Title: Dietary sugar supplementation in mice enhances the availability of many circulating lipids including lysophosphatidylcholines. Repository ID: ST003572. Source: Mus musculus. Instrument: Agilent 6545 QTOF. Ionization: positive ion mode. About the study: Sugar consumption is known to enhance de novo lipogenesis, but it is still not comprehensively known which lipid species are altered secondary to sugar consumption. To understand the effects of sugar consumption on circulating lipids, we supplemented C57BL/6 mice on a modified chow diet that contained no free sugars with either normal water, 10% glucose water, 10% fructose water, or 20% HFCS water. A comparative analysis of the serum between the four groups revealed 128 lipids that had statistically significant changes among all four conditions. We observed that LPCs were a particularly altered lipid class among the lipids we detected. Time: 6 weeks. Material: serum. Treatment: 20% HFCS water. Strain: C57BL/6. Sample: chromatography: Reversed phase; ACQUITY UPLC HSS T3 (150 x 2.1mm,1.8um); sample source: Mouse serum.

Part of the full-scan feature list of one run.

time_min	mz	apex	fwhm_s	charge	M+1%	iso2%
13.19	254.2	8.5e2	6	-	-	-
13.19	382.4	7.5e2	5	-	-	-
13.20	619.6	1.6e3	8	1	47	26
13.20	303.3	9.3e2	5	-	-	-
13.20	226.2	8.6e2	6	-	-	-
13.20	156.1	8.0e2	6	-	-	-
13.20	286.9	4.4e2	21	-	-	-
13.20	184.2	7.6e2	7	-	-	-
13.20	268.3	6.7e2	7	-	-	-
13.21	212.2	8.1e2	7	-	-	-
13.22	283.3	9.7e2	52	-	-	-
13.22	198.2	7.3e2	6	-	-	-
13.24	240.2	8.5e2	6	-	-	-
13.24	503.9	4.3e2	4	-	-	-
13.27	934.6	4.2e2	4	-	-	-
13.28	224.9	3.9e2	15	-	-	-
13.29	528.4	4.3e2	13	-	-	-
13.29	683.5	3.4e2	3	-	-	-
13.30	625.4	9.7e2	6	1	48	-
13.30	726.5	7.8e2	5	1	49	-
13.30	663.4	4.8e2	4	-	-	-
13.30	716.4	3.2e2	4	-	-	-
13.31	669.4	7.8e2	5	-	-	-
13.31	647.4	3.4e2	4	-	-	-
13.32	704.5	4.2e2	3	-	-	-
13.35	484.4	3.3e2	5	-	-	-
13.36	318.3	4.3e2	6	-	-	-
13.36	792.8	4.1e2	14	-	-	-
13.39	660.8	5.6e2	40	-	-	-
13.43	752.6	4.4e2	27	-	-	-
13.43	457.3	3.6e2	9	-	-	-
13.45	224.9	4.0e2	35	-	-	-
13.49	572.4	3.8e2	23	-	-	-
13.49	528.4	3.3e2	13	-	-	-
13.50	434.8	4.1e2	4	-	-	-
13.51	716.4	3.7e2	23	-	-	-
13.54	760.5	3.6e2	7	-	-	-
13.54	456.8	3.4e2	19	-	-	-
13.54	892.5	4.4e2	13	-	-	-
13.55	286.9	3.9e2	20	-	-	-
13.57	520.4	7.1e2	22	1	40	-
13.58	457.3	5.5e2	5	-	-	-
13.58	616.5	3.9e2	20	-	-	-
13.59	419.3	1.9e3	25	1	37	-
13.59	374.9	4.3e2	7	-	-	-
13.60	660.5	3.5e2	23	-	-	-
13.64	304.3	6.4e2	4	-	-	-
13.67	751.6	6.0e2	6	1	73	-
13.69	1395.8	9.1e2	6	-	-	-
13.69	848.5	3.8e2	27	-	-	-
13.69	1374.8	3.5e2	3	-	-	-
13.71	1394.8	1.3e3	5	-	-	-
13.71	708.6	3.3e2	15	-	-	-
13.72	1372.8	1.1e3	6	1	79	-
13.72	1396.8	4.4e2	5	-	-	-
13.72	719.9	4.1e2	6	-	-	-
13.73	423.3	3.9e2	5	-	-	-
13.73	760.5	3.5e2	15	-	-	-
13.74	579.5	1.3e3	6	1	37	-
13.78	374.9	3.6e2	5	-	-	-
13.78	326.3	4.4e2	4	-	-	-
13.80	599.4	4.1e2	4	-	-	-
13.83	520.4	3.7e2	4	-	-	-
13.83	848.5	3.2e2	6	-	-	-
13.84	214.9	3.6e2	6	-	-	-
13.85	682.8	3.6e2	5	-	-	-
13.87	352.4	5.8e2	7	-	-	-
13.96	848.5	4.1e2	43	-	-	-
13.99	286.9	4.8e2	4	-	-	-
13.99	304.3	4.7e2	2	-	-	-
14.01	682.8	4.2e2	25	-	-	-
14.03	304.3	6.4e2	5	-	-	-
14.04	482.5	5.2e2	32	-	-	-
14.05	660.8	5.4e2	37	-	-	-
14.06	708.5	4.5e2	2	-	-	-
14.06	572.4	3.9e2	35	-	-	-
14.07	716.4	3.8e2	12	-	-	-
14.08	366.4	5.0e2	7	-	-	-
14.14	224.9	4.6e2	41	-	-	-
14.14	892.5	4.2e2	24	-	-	-
14.14	441.3	3.9e2	3	-	-	-
14.16	675.5	4.1e2	5	-	-	-
14.17	843.6	5.3e2	6	-	-	-
14.17	784.5	4.2e2	5	-	-	-
14.17	434.8	3.2e2	5	-	-	-
14.18	806.6	4.7e2	7	-	-	-
14.19	344.3	1.9e3	6	1	27	-
14.20	842.6	7.3e2	7	-	-	-
14.20	760.5	3.9e2	17	-	-	-
14.20	871.6	3.6e2	3	-	-	-
14.22	304.3	3.7e2	10	-	-	-
14.22	528.4	4.6e2	37	-	-	-
14.22	515.4	3.1e2	4	-	-	-
14.24	878.6	4.8e2	6	1	58	-
14.31	704.5	4.0e2	7	-	-	-
14.31	823.6	3.6e2	4	-	-	-
14.37	283.3	9.6e2	50	-	-	-
14.37	778.5	4.6e2	6	-	-	-
14.39	616.5	4.6e2	49	-	-	-
14.39	740.5	4.5e2	4	-	-	-
14.40	806.6	4.1e2	6	-	-	-
14.41	670.5	3.9e2	4	-	-	-
14.43	723.5	6.0e2	7	-	-	-
14.43	682.8	3.6e2	12	-	-	-
14.50	425.3	6.7e2	4	-	-	-
14.50	286.9	5.5e2	33	-	-	-
14.50	528.4	3.4e2	23	-	-	-
14.55	751.6	1.1e3	6	1	49	-
14.56	826.5	5.9e2	10	1	61	-
14.61	704.5	3.4e2	11	-	-	-
14.65	854.6	1.8e3	7	1	59	-
14.65	778.2	3.3e2	3	-	-	-
14.66	776.2	4.2e2	5	-	-	-
14.66	777.2	4.0e2	3	-	-	-
14.66	824.6	3.2e2	12	-	-	-
14.67	284.3	3.6e2	17	-	-	-
14.68	805.6	1.7e3	6	-	-	-
14.70	554.4	6.5e2	6	-	-	-
14.70	332.3	3.9e2	11	-	-	-
14.71	541.4	1.1e3	6	-	-	-
14.71	191.1	4.9e2	2	-	-	-
14.71	754.5	3.2e2	5	-	-	-
14.72	519.4	1.3e3	5	1	45	-
14.72	621.5	4.2e2	4	-	-	-
14.73	606.5	1.7e3	5	1	41	-
14.73	501.4	5.0e2	6	-	-	-
14.74	620.5	6.1e2	6	-	-	-
14.75	903.5	6.0e2	6	-	-	-
14.75	600.5	6.0e2	6	-	-	-
14.76	876.6	1.2e3	6	1	51	-
14.76	859.5	8.8e2	6	1	45	-
14.77	881.5	1.4e3	6	1	53	-
14.78	599.5	1.3e3	6	-	-	-
14.78	621.6	8.3e2	8	-	-	-
14.80	318.3	5.8e2	9	-	-	-
14.80	362.3	1.4e3	7	1	28	-
14.80	701.7	1.1e3	6	1	59	-
14.80	622.6	4.6e2	6	-	-	-
14.81	652.5	1.4e3	5	1	41	-
14.81	551.3	5.7e2	7	-	-	-
14.81	568.4	3.1e2	6	-	-	-
14.82	727.7	4.4e2	4	-	-	-
14.83	389.4	4.2e2	4	-	-	-
14.83	731.7	4.1e2	4	-	-	-
14.84	594.8	3.2e2	8	-	-	-
14.84	349.3	3.2e2	3	-	-	-
14.85	388.4	1.6e3	6	-	-	-
14.85	616.8	3.2e2	5	-	-	-
14.86	638.8	4.4e2	5	-	-	-
14.86	936.6	3.3e2	3	-	-	-
14.87	368.4	5.2e2	7	-	-	-
14.88	805.6	4.3e2	5	-	-	-
14.89	780.6	5.4e2	9	1	59	-
14.89	892.5	3.5e2	34	-	-	-
14.90	284.3	3.7e2	8	-	-	-
14.90	852.6	6.4e2	10	1	66	-
14.92	575.5	5.7e2	6	-	-	-
14.92	328.3	3.6e2	3	-	-	-
14.93	857.5	3.6e2	5	-	-	-
14.94	536.5	2.1e3	6	1	32	-
14.94	435.4	8.4e2	4	-	-	-
14.94	445.4	3.5e2	7	-	-	-
14.95	469.4	1.7e3	6	1	29	-
14.95	689.6	1.0e3	6	-	-	-
14.95	730.5	7.7e2	7	-	-	-
14.95	885.6	5.9e2	7	1	76	-
14.95	697.5	1.4e3	5	1	32	-
14.95	907.5	1.3e3	6	1	59	-
14.95	902.6	1.2e3	6	1	67	-
14.95	457.3	3.4e2	4	-	-	-
14.96	625.5	8.9e2	7	1	56	-
14.96	675.4	6.0e2	5	1	39	-
14.96	711.5	5.7e2	6	-	-	-
14.96	929.5	4.1e2	7	-	-	-
14.96	444.4	3.6e2	6	-	-	-
14.97	712.5	4.9e2	4	-	-	-
14.97	690.6	4.4e2	7	-	-	-
14.98	653.4	9.0e2	4	1	34	-
14.98	754.6	7.4e2	6	1	68	-
14.98	691.4	4.5e2	5	-	-	-
14.98	808.6	3.4e2	4	-	-	-
14.99	286.9	3.9e2	20	-	-	-
15.00	782.6	5.9e2	8	-	-	-
15.00	832.6	5.2e2	8	-	-	-
15.01	304.3	1.2e3	2	1	32	-
15.07	304.3	1.5e3	4	-	-	-
15.07	760.5	4.0e2	77	-	-	-
15.09	892.5	3.8e2	39	-	-	-
15.10	792.6	4.9e2	15	-	-	-
15.13	318.3	5.8e2	6	-	-	-
15.14	484.4	3.6e2	32	-	-	-
15.14	832.9	3.2e2	3	-	-	-
15.15	1422.8	1.4e3	7	1	70	-
15.16	1400.8	1.3e3	6	1	67	-
15.19	716.4	3.2e2	14	-	-	-
15.19	778.5	9.5e2	13	-	-	-
15.19	758.6	8.1e2	17	-	-	-
15.19	733.9	6.4e2	7	-	-	-
15.19	864.5	3.5e2	4	-	-	-
15.20	660.5	4.1e2	82	-	-	-
15.21	736.6	4.5e2	14	-	-	-
15.21	449.4	3.8e2	23	-	-	-
15.23	779.5	5.3e2	13	-	-	-
15.23	978.5	4.5e2	6	-	-	-
15.24	802.5	1.8e3	8	-	-	-
15.25	425.4	3.3e2	7	-	-	-
15.26	829.6	5.2e2	16	-	-	-
15.27	902.6	5.2e2	4	-	-	-
15.27	856.6	4.1e2	9	-	-	-
15.27	907.5	3.5e2	5	-	-	-
15.27	870.5	3.2e2	5	-	-	-
15.28	803.5	9.0e2	8	-	-	-
15.28	625.5	3.9e2	5	-	-	-
15.28	783.6	3.4e2	4	-	-	-
15.29	828.6	1.3e3	7	-	-	-
15.29	618.5	6.8e2	5	-	-	-
15.29	553.4	6.0e2	5	-	-	-
15.29	908.5	3.3e2	10	-	-	-
15.30	734.6	6.9e2	6	-	-	-
15.30	531.4	4.5e2	5	-	-	-
15.31	809.6	4.4e2	8	-	-	-
15.31	936.6	3.2e2	3	-	-	-
15.33	735.6	3.7e2	5	-	-	-
15.34	803.6	4.2e2	4	-	-	-
15.34	283.3	6.9e2	7	-	-	-
15.35	332.3	1.5e3	7	1	22	-
15.35	818.6	3.3e2	6	-	-	-
15.36	528.4	5.0e2	71	-	-	-
15.37	569.4	7.3e2	5	-	-	-
15.38	318.3	2.0e3	7	1	33	-
15.39	447.3	6.8e2	27	-	-	-
15.41	286.9	3.4e2	8	-	-	-
15.42	616.5	4.2e2	47	-	-	-
15.42	572.4	4.1e2	73	-	-	-
15.45	422.4	6.1e2	6	-	-	-
15.45	909.6	3.9e2	2	-	-	-
15.46	792.6	4.1e2	3	-	-	-
15.47	768.6	3.2e2	5	-	-	-
15.48	784.6	9.0e2	9	-	-	-
15.48	805.6	6.4e2	5	-	-	-
15.48	672.4	3.3e2	4	-	-	-
15.49	502.4	1.3e3	6	1	44	-
15.51	607.5	3.9e2	3	-	-	-
15.52	804.6	1.1e3	11	-	-	-
15.52	542.4	1.0e3	7	1	51	-
15.53	486.4	7.4e2	6	1	45	-
15.53	551.5	7.2e2	6	-	-	-
15.53	565.5	5.4e2	3	-	-	-
15.57	464.4	5.1e2	6	-	-	-
15.58	484.4	3.8e2	17	-	-	-
15.58	616.5	4.9e2	27	-	-	-
15.59	284.3	3.4e2	10	-	-	-
15.63	708.5	5.5e2	6	-	-	-
15.65	704.5	3.2e2	14	-	-	-
15.66	445.4	8.0e2	13	-	-	-
15.66	383.3	3.1e2	3	-	-	-
15.67	740.6	4.5e2	6	-	-	-
15.69	756.6	1.9e3	14	-	-	-
15.69	346.3	4.5e2	7	-	-	-
15.71	637.5	4.3e2	7	-	-	-
15.72	744.5	4.6e2	2	-	-	-
15.72	923.5	3.3e2	3	-	-	-
15.73	896.7	3.4e2	2	-	-	-
15.73	901.5	4.6e2	5	-	-	-
15.74	757.6	9.7e2	13	1	46	-
15.74	793.5	6.3e2	6	-	-	-
15.75	777.1	6.7e2	4	-	-	-
15.75	887.5	6.4e2	12	-	-	-
15.75	777.6	6.4e2	5	1	79	-
15.75	794.6	5.8e2	12	-	-	-
15.75	928.5	3.8e2	8	1	80	-
15.75	781.6	3.3e2	2	-	-	-
15.76	864.6	1.0e3	8	1	56	-
15.76	888.5	6.4e2	13	-	-	-
15.76	939.0	5.2e2	10	-	-	-
15.76	741.5	4.5e2	4	-	-	-
15.76	1049.5	4.3e2	11	-	-	-
15.76	354.4	3.4e2	5	-	-	-
15.76	766.5	3.1e2	10	-	-	-
15.77	744.5	5.8e2	3	-	-	-
15.77	964.5	5.7e2	14	-	-	-
15.77	1180.3	5.1e2	5	-	-	-
15.77	934.5	3.7e2	2	-	-	-
15.77	805.6	3.5e2	8	-	-	-
15.77	1179.8	3.2e2	3	-	-	-
15.78	1048.5	7.4e2	14	-	-	-
15.78	911.6	5.8e2	6	1	55	-
15.78	848.5	4.3e2	69	-	-	-
15.78	652.5	4.1e2	5	-	-	-
15.80	1232.8	1.4e3	6	-	-	-
15.80	928.6	1.1e3	5	1	53	-
15.80	1634.6	1.1e3	6	1	73	-
15.80	817.6	1.1e3	7	1	67	-
15.80	933.5	5.9e2	6	-	-	-
15.80	776.6	5.8e2	5	-	-	-
15.81	184.1	7.4e2	10	-	-	-
15.81	1265.8	6.2e2	6	-	-	-
15.81	927.5	4.9e2	9	-	-	-
15.81	1220.8	4.9e2	3	-	-	-
15.81	1266.3	4.9e2	5	-	-	-
15.81	928.0	4.6e2	10	-	-	-
15.81	1624.1	4.6e2	5	-	-	-
15.81	1274.3	4.4e2	5	-	-	-
15.81	847.5	4.1e2	9	-	-	-
15.81	1319.8	3.8e2	6	-	-	-
15.81	1320.3	3.6e2	6	-	-	-
15.82	818.1	1.2e3	6	1	29	-
15.82	318.3	7.6e2	6	-	-	-
15.82	651.5	7.4e2	6	-	-	-
15.82	1623.6	4.5e2	4	-	-	-
15.82	524.6	3.5e2	3	-	-	-
15.82	850.6	6.3e2	10	1	72	-
15.82	706.6	6.2e2	15	1	56	-
15.82	1330.8	4.9e2	7	1	56	-
15.82	1330.3	4.1e2	5	1	121	-
15.83	831.6	1.7e3	10	-	-	-
15.83	830.1	1.1e3	8	-	-	-
15.83	332.3	5.6e2	9	-	-	-
15.83	1341.8	5.3e2	6	-	-	-
15.83	938.5	5.2e2	12	-	-	-
15.83	1265.3	4.0e2	3	-	-	-
15.83	1260.8	3.4e2	6	-	-	-
15.84	1026.5	1.4e3	12	1	51	-
15.84	886.5	1.1e3	12	-	-	-
15.84	865.6	4.7e2	4	-	-	-
15.84	965.5	3.9e2	14	-	-	-
15.86	898.5	8.7e2	10	-	-	-
15.86	892.5	4.5e2	18	-	-	-
15.87	846.5	1.1e3	11	-	-	-
15.89	771.6	3.7e2	10	-	-	-
15.90	552.5	1.3e3	6	-	-	-
15.90	566.5	6.1e2	5	-	-	-
15.90	1244.8	3.3e2	2	-	-	-
15.91	842.1	1.1e3	8	-	-	-
15.91	465.4	1.1e3	5	-	-	-
15.92	487.4	5.9e2	5	-	-	-
15.92	1638.1	4.1e2	9	1	67	-
15.92	553.5	4.5e2	6	-	-	-
15.94	841.6	8.3e2	9	1	67	-
15.94	577.5	5.0e2	6	-	-	-
15.95	805.6	5.5e2	6	-	-	-
15.95	850.3	5.1e2	2	-	-	-
15.95	909.6	3.1e2	3	-	-	-
15.96	738.6	2.0e3	6	1	46	-
15.96	1030.5	1.1e3	8	1	45	-
15.96	1052.5	7.9e2	7	-	-	-
15.96	851.3	4.8e2	3	1	62	-
15.96	1660.1	3.4e2	3	1	97	-
15.97	716.6	7.5e2	7	-	-	-
15.97	760.5	3.8e2	40	-	-	-
15.97	912.5	8.3e2	7	-	-	-
15.98	922.6	2.0e3	7	1	54	-
15.98	871.5	1.1e3	8	1	60	-
15.98	855.1	8.5e2	5	-	-	-
15.99	939.5	1.4e3	8	1	62	24
15.99	1075.5	3.5e2	5	-	-	-
16.00	891.6	4.4e2	8	-	-	-
16.00	484.4	4.3e2	9	-	-	-
16.00	990.5	4.1e2	7	-	-	-
16.00	660.5	3.6e2	10	-	-	-
16.01	220.9	7.0e2	11	-	-	-
16.01	852.7	3.6e2	9	-	-	-
16.01	924.6	3.5e2	7	-	-	-
16.01	794.6	3.5e2	7	-	-	-
16.02	1074.5	4.2e2	6	-	-	-
16.02	1053.5	3.5e2	6	-	-	-
16.02	242.9	6.9e2	10	-	-	-
16.02	751.6	6.0e2	6	-	-	-
16.02	199.0	4.6e2	13	-	-	-
16.02	716.4	4.0e2	47	-	-	-
16.04	754.5	1.2e3	5	1	40	-
16.06	1107.5	4.5e2	2	-	-	-
16.06	284.3	3.9e2	8	-	-	-
16.06	999.5	3.6e2	2	-	-	-
16.07	931.5	2.0e3	5	1	43	-
16.07	429.4	1.4e3	16	-	-	-
16.07	1085.5	5.2e2	6	1	66	-
16.08	616.5	3.9e2	10	-	-	-
16.09	925.5	1.2e3	5	1	52	-
16.09	770.6	9.0e2	5	1	55	-
16.09	860.6	4.4e2	8	-	-	-
16.10	786.6	1.1e3	3	-	-	-
16.10	703.6	1.1e3	5	1	39	-
16.12	787.5	4.2e2	8	-	-	-
16.13	767.6	4.0e2	2	-	-	-
16.14	755.6	4.3e2	6	-	-	-
16.14	1615.2	4.0e2	6	-	-	-
16.15	184.1	1.3e3	8	-	-	-
16.15	858.6	1.1e3	9	1	60	-
16.15	1669.1	8.5e2	5	1	93	-
16.15	430.4	5.5e2	18	-	-	-
16.16	851.6	4.3e2	7	-	-	-
16.16	1671.1	3.7e2	4	-	-	-
16.17	1691.1	4.9e2	4	1	92	-
16.17	1614.1	4.8e2	7	-	-	-
16.17	528.4	4.0e2	12	-	-	-
16.18	840.6	1.8e3	6	1	40	17
16.18	826.6	1.3e3	7	1	56	-
16.18	1259.8	3.3e2	3	-	-	-
16.20	1195.8	1.0e3	3	1	44	-
